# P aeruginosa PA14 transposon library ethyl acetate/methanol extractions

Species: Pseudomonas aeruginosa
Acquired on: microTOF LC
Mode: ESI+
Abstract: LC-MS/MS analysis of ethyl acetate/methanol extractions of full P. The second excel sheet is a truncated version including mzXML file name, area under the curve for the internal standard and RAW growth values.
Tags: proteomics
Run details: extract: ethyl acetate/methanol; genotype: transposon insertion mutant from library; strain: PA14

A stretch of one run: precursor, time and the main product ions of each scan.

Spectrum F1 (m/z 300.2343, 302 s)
strong (>30%): 298.217 300.233
medium (5-30%): 159.068 172.077 184.077 185.083
weak (<5%): 160.073 168.080 173.082 186.090 198.089

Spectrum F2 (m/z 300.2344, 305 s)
strong (>30%): 159.069 298.218 300.232
medium (5-30%): 172.077 184.076 185.083 186.090
weak (<5%): 158.057 160.072 168.084 173.084 198.094

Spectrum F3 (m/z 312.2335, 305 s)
strong (>30%): 159.068 172.076 175.064 184.078 227.094 245.106 310.216
medium (5-30%): 146.058 160.067 174.060 185.073 188.073 189.067 196.076 203.034 210.093 221.073 263.120

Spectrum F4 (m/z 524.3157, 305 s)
strong (>30%): 211.128 245.105 357.189 381.257
medium (5-30%): 177.009 212.139 221.038 221.100 227.089 263.043 272.148 288.128 303.330 305.131 313.133 318.133 409.171 415.235

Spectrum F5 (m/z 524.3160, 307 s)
strong (>30%): 173.014 211.130 245.027 263.046 317.125 357.187 381.263 409.175
medium (5-30%): 161.012 177.009 203.024 227.095 263.121 299.127 305.128 331.141 373.151 415.235

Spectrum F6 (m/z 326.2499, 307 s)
strong (>30%): 172.075 324.234 326.249
medium (5-30%): 159.066 160.070 168.084 173.083 184.075 185.081 198.093 199.096 200.105 224.101
weak (<5%): 134.998 186.083 210.094 212.110 240.134

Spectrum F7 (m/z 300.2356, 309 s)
strong (>30%): 298.218 300.234
medium (5-30%): 159.070 172.077 184.077 185.084
weak (<5%): 160.074 168.083 173.082 186.091 198.093

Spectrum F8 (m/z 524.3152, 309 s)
strong (>30%): 211.129 245.105 263.115 357.189 381.259
medium (5-30%): 158.999 169.045 185.015 203.092 212.128 227.093 263.043 287.114 317.128 335.133 379.194 382.270 415.233

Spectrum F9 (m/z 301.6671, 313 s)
strong (>30%): 159.065 172.073 175.057 185.077 242.111 245.099 284.988 299.221
medium (5-30%): 92.062 176.196 186.079 188.069 212.927 214.960 219.072 227.098 266.937 286.195

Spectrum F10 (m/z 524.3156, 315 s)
strong (>30%): 211.129 357.189 381.263
medium (5-30%): 85.027 153.127 201.005 203.021 203.094 245.033 245.107 263.116 269.108 287.113 305.124 317.129 391.168 415.239 433.235

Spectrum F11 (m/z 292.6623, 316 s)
strong (>30%): 245.108 263.120
medium (5-30%): 83.048 111.047 124.993 169.052 176.064 185.083 203.063 207.053 209.082 219.177 221.076 227.095 228.098 246.102 264.126 290.201

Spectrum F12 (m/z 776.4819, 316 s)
strong (>30%): 171.140 305.129 543.281 544.280 561.295 562.297
medium (5-30%): 203.021 245.102 263.047 317.131 349.149 373.156 378.252 379.239 409.173 415.237 451.770 585.356

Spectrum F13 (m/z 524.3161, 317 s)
strong (>30%): 211.129 263.115 357.187 381.258 415.233
medium (5-30%): 85.029 169.045 187.052 203.091 221.032 221.105 245.031 245.104 281.139 305.125 317.126 331.137 409.166

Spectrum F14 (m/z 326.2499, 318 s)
strong (>30%): 172.075 324.232 326.248
medium (5-30%): 159.069 160.072 173.082 184.074 185.085 186.093 198.090 199.095
weak (<5%): 161.077 174.083 183.072 200.108 210.094 224.114 226.117

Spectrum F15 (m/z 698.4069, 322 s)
strong (>30%): 171.069 315.109 333.126 391.161 409.297 503.246 519.203 555.355
medium (5-30%): 71.051 129.059 185.011 199.168 239.086 245.036 409.168 425.252 537.227 538.223

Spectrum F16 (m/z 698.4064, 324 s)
strong (>30%): 211.132 315.111 409.295 503.254
medium (5-30%): 177.009 201.030 245.030 245.106 263.034 286.163 287.101 329.135 373.155 391.150 409.162 537.234 555.348 556.360

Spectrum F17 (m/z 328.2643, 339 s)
strong (>30%): 172.075 326.249 328.263
medium (5-30%): 159.067 173.084 184.077 185.082 187.096 203.055 207.053 209.085 213.123 227.094 232.140 245.106 255.129 263.115 273.138

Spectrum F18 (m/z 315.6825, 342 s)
strong (>30%): 174.062 175.060 188.069 245.110
medium (5-30%): 84.964 121.105 144.078 146.060 147.065 158.058 176.066 180.084 186.054 187.108 190.072 203.092 296.333 312.908

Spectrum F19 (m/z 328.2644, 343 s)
strong (>30%): 326.248 328.266
medium (5-30%): 159.071 160.068 170.040 172.072 184.074 185.018 185.078 221.103 245.107 255.124 263.123 273.136
weak (<5%): 116.988 211.044 213.084 237.116

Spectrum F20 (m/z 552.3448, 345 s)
strong (>30%): 211.129 221.039 239.155 268.168 305.129 357.190 409.285 423.230
medium (5-30%): 165.951 169.045 181.163 185.018 187.056 265.056 283.119 385.216 407.267 455.150

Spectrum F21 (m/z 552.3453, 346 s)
strong (>30%): 211.131 239.159 357.193 385.217 409.294
medium (5-30%): 187.061 237.109 245.031 287.116 297.134 305.120 313.126 317.120 338.170 359.164 409.172 410.300 443.251

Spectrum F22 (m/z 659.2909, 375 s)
strong (>30%): 659.287
medium (5-30%): 161.134 187.114 318.981 391.151 400.223 471.145

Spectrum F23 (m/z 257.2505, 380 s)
strong (>30%): 146.051 147.070 175.064 186.057
medium (5-30%): 141.079 169.086 187.058 211.109 218.932

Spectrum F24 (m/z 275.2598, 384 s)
strong (>30%): 175.064 273.201
medium (5-30%): 147.077 186.052 188.083 226.148 258.149 271.098

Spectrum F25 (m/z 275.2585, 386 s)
strong (>30%): 164.984 175.062 176.066 188.066 226.926
medium (5-30%): 160.076 191.067 240.143 259.154 273.202

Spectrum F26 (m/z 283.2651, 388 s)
strong (>30%): 186.056
medium (5-30%): 70.077 143.077 146.066 154.077 162.090 174.054 185.090 188.079 189.081 199.061 200.071 200.214 201.071 202.085 214.092 226.091 244.140

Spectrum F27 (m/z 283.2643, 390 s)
strong (>30%): 186.056
medium (5-30%): 111.087 120.062 121.105 129.067 130.075 146.066 147.100 175.059 177.060 180.075 183.090 189.063 192.072 201.081 202.092 225.152 226.094

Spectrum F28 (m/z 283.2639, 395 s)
strong (>30%): 186.057 200.069
medium (5-30%): 104.055 105.039 115.059 129.059 146.058 159.037 172.075 175.059 176.069 187.088 188.071 201.071 214.064 226.104 226.877 241.171

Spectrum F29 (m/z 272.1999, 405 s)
strong (>30%): 159.070 160.072 184.072 185.082 270.183
medium (5-30%): 158.058 171.999 175.058 186.091 188.065

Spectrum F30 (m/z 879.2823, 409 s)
strong (>30%): 471.108 473.099
medium (5-30%): 116.055 172.115 286.036 472.110 474.113

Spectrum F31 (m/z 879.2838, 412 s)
strong (>30%): 172.116 471.104 473.107
medium (5-30%): 116.051 266.282 283.281 289.201 459.335 472.104 474.097 546.462
weak (<5%): 286.029 334.955 472.925

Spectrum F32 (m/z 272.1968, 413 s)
strong (>30%): 159.068 175.062 184.077 185.079 270.188
medium (5-30%): 105.091 131.080 146.050 160.069 171.072 172.074 174.053 176.073 183.159 186.089 188.069 189.089 200.076

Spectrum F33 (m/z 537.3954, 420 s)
strong (>30%): 537.394
medium (5-30%): 209.076 365.119 449.349 493.386 534.371
weak (<5%): 260.178 287.188 370.204 496.335

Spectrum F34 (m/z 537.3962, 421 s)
strong (>30%): 537.395
medium (5-30%): 163.154 219.044 237.148 275.979 287.187 314.070 322.073 337.092 369.222 415.307 432.312 495.304 535.387

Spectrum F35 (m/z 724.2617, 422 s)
strong (>30%): 683.230 684.237 685.230
medium (5-30%): 241.198 333.027 359.048 415.105 627.172 667.205 686.237
weak (<5%): 279.107 393.290 399.076 401.071 433.112 549.216 668.215 669.196

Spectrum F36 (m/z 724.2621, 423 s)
strong (>30%): 683.230 685.230
medium (5-30%): 359.053 361.041 399.077 417.111 431.094 627.156 667.197 668.197 669.199 684.233 686.232
weak (<5%): 192.002 415.106 433.119 629.158 722.355

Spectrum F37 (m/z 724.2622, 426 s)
strong (>30%): 683.231 684.233 685.229
medium (5-30%): 271.204 359.051 377.054 399.076 415.104 416.114 549.223 667.206 668.214 669.201 686.230
weak (<5%): 223.048 281.096 319.141 381.079

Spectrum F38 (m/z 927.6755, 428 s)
strong (>30%): 260.168 537.394 538.402
medium (5-30%): 261.169 262.176 413.272 414.273 539.386 540.391
weak (<5%): 161.134 226.024 286.185 301.148 356.066 375.348 409.302 415.191 435.433

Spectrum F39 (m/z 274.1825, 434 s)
strong (>30%): 175.063 272.199
medium (5-30%): 147.076 159.066 172.079 174.061 186.062 188.073 200.068 202.084 212.016 214.119 254.057 260.127 271.185

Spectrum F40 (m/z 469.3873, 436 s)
strong (>30%): 469.387
medium (5-30%): 116.059 172.117 451.324

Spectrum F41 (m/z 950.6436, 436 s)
strong (>30%): 286.182 288.197
medium (5-30%): 287.184 289.199

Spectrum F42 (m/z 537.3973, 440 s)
strong (>30%): 537.397
weak (<5%): 132.082 212.092 282.295 297.004 303.143 353.401 369.199 371.211 383.107 535.389

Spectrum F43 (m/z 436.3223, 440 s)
strong (>30%): 436.319
medium (5-30%): 168.143 351.229 380.260 406.265 420.285 421.296 422.353
weak (<5%): 214.260 352.228 364.229 434.490

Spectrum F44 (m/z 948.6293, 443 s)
strong (>30%): 286.181 288.198
medium (5-30%): 287.184 289.200

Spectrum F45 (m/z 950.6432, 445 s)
strong (>30%): 286.179 287.185 288.195
medium (5-30%): 289.197

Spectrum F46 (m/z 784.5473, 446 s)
strong (>30%): 122.098
medium (5-30%): 123.094 124.090 125.082 496.292 551.346
weak (<5%): 245.176 289.233 383.130 391.170 451.798 470.356 495.265 497.273 513.479 607.386 608.424 664.461

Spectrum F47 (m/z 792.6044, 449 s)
strong (>30%): 129.102 130.160 131.159
medium (5-30%): 74.103 260.163 261.166 262.179 329.842 495.286 496.279 519.259 551.345 571.371 609.388 685.422 686.420

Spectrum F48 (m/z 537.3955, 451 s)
strong (>30%): 537.394
medium (5-30%): 217.078 240.142 258.733 262.189 286.174 302.200 363.222 369.212 407.757 469.431 495.366 497.288 499.394 534.404

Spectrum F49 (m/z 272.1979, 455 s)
strong (>30%): 184.075 270.185 272.198
medium (5-30%): 146.062 147.071 158.057 159.066 160.067 163.057 168.071 172.076 173.082 175.064 185.082 186.058 198.090
weak (<5%): 202.093 213.076

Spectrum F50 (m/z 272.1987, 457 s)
strong (>30%): 159.071 172.074 270.185 272.199
medium (5-30%): 130.068 146.060 147.069 158.058 160.067 168.082 173.081 175.061 184.074 185.081 186.088 188.068 198.081 242.121

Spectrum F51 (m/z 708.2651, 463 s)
strong (>30%): 667.239 668.245 669.232
medium (5-30%): 260.163 299.027 301.029 317.038 333.053 383.081 433.112 434.126 651.203 652.208 653.195 670.237 671.220 685.242 686.241

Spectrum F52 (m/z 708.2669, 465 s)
strong (>30%): 667.238 668.241 669.231
medium (5-30%): 260.166 299.026 317.040 333.064 335.057 399.084 415.102 433.119 435.110 611.168 651.209 652.199 653.202 670.232 671.218

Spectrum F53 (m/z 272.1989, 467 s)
strong (>30%): 159.066 185.084 270.183 272.196
medium (5-30%): 131.065 145.058 146.062 158.057 160.070 172.075 173.090 175.065 184.078 186.062 199.096 200.082 230.118 261.817

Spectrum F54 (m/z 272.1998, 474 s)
strong (>30%): 159.067 172.076 270.186 272.198
medium (5-30%): 119.044 146.066 158.058 160.062 162.057 170.065 174.077 175.064 176.064 184.073 185.082 186.056 188.067 189.080

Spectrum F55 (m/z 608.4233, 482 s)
strong (>30%): 608.420
medium (5-30%): 332.172 606.419
weak (<5%): 150.130 286.180 310.185 311.264 329.320 337.069 355.049 444.820 476.319 559.351 605.424

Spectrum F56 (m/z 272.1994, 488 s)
strong (>30%): 159.070 175.062 184.075 270.187 272.198
medium (5-30%): 120.048 142.095 146.058 160.072 170.074 172.074 176.069 185.082 186.085 198.094 214.079 244.129 256.135

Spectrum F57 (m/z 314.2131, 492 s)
strong (>30%): 175.062 186.054 188.073 189.077 312.197
medium (5-30%): 89.940 146.060 147.062 156.076 174.051 176.077 187.060 200.065 202.087 211.107 221.133 228.097 258.219

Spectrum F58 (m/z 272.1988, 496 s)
strong (>30%): 159.068 172.076 185.081 270.186 272.198
medium (5-30%): 106.066 131.065 160.067 167.069 175.063 184.074 186.083 188.074 198.094 199.095 202.083 215.080 270.310

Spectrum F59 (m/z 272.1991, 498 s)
strong (>30%): 159.066 184.076 270.182 272.196
medium (5-30%): 94.060 130.067 136.163 147.068 160.073 161.068 162.065 168.079 175.061 185.081 187.052 201.079 216.082
weak (<5%): 186.062

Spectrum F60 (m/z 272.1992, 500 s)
strong (>30%): 159.066 172.074 175.065 270.186 272.196
medium (5-30%): 93.043 146.065 147.072 158.065 160.059 174.053 184.078 185.086 186.090 188.065 198.090 200.108 202.071

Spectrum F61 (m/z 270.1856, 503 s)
strong (>30%): 159.067 270.183
medium (5-30%): 146.062 157.176 168.080 172.076 175.063 184.076 185.081 186.085 188.064 191.877 198.090 200.099 202.092 223.842 225.849 226.242

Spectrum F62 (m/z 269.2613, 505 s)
strong (>30%): 184.070 185.081
medium (5-30%): 128.047 153.057 158.065 159.071 172.074 186.086 198.090 200.095 212.100 222.852
